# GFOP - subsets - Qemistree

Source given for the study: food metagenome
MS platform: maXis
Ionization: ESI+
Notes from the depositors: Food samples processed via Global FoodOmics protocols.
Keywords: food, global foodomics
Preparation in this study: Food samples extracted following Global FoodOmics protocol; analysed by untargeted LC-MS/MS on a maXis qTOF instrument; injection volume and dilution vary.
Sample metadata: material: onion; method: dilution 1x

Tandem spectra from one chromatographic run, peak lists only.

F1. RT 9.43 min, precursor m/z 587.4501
strong (>30%): 587.4492
medium (5-30%): 584.3982 583.8916
weak (<5%): 558.0145 425.3943 584.9046 585.4172

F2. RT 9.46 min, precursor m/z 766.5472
strong (>30%): 766.5461
medium (5-30%): 184.0731
weak (<5%): 195.0034 397.3522 318.2985 576.4979

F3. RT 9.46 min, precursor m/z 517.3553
strong (>30%): 517.3546 517.8541

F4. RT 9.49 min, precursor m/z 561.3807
strong (>30%): 561.3804
weak (<5%): 133.0858 559.4005 558.3934

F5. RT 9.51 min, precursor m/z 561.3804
strong (>30%): 561.3815
medium (5-30%): 310.3132 282.2773
weak (<5%): 558.3815

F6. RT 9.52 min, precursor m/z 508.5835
strong (>30%): 508.5815
weak (<5%): 506.5671

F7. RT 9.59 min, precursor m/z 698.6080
strong (>30%): 384.3265 298.2745 698.6111 401.3544 575.5060 665.6015
medium (5-30%): 280.2641 299.2784 385.3318 666.6018 402.3579 576.5050 281.2670 355.2936 263.2354
weak (<5%): 599.4990 313.2770 597.4944

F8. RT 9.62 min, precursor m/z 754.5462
strong (>30%): 754.5463
weak (<5%): 184.0733 752.0379 751.5344 752.5408 574.4858 552.5029 670.5154 671.0121 396.2482

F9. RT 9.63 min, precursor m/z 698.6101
strong (>30%): 298.2745 698.6115 384.3264 280.2652
medium (5-30%): 575.5037 401.3528 299.2768 281.2648 665.6041 444.3863 402.3616 576.5114 385.3320
weak (<5%): 105.0708 300.2885 262.2531 95.0867 263.2500

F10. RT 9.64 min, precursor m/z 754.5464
strong (>30%): 754.5450
medium (5-30%): 184.0729
weak (<5%): 752.0356 751.5370 752.5458 552.5067 574.4857 570.5113 558.5078

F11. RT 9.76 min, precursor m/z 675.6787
strong (>30%): 338.3420 575.5063
medium (5-30%): 321.3168 339.3455 576.5052 303.3028 163.1461 226.2197 322.3162 337.1014 114.0925 268.2626 109.1018
weak (<5%): 304.3095 128.1076 209.1896 198.1842 282.2769

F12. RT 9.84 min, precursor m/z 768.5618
strong (>30%): 768.5610
weak (<5%): 765.5360 184.0737 766.5513 195.0020 766.0500 566.5231
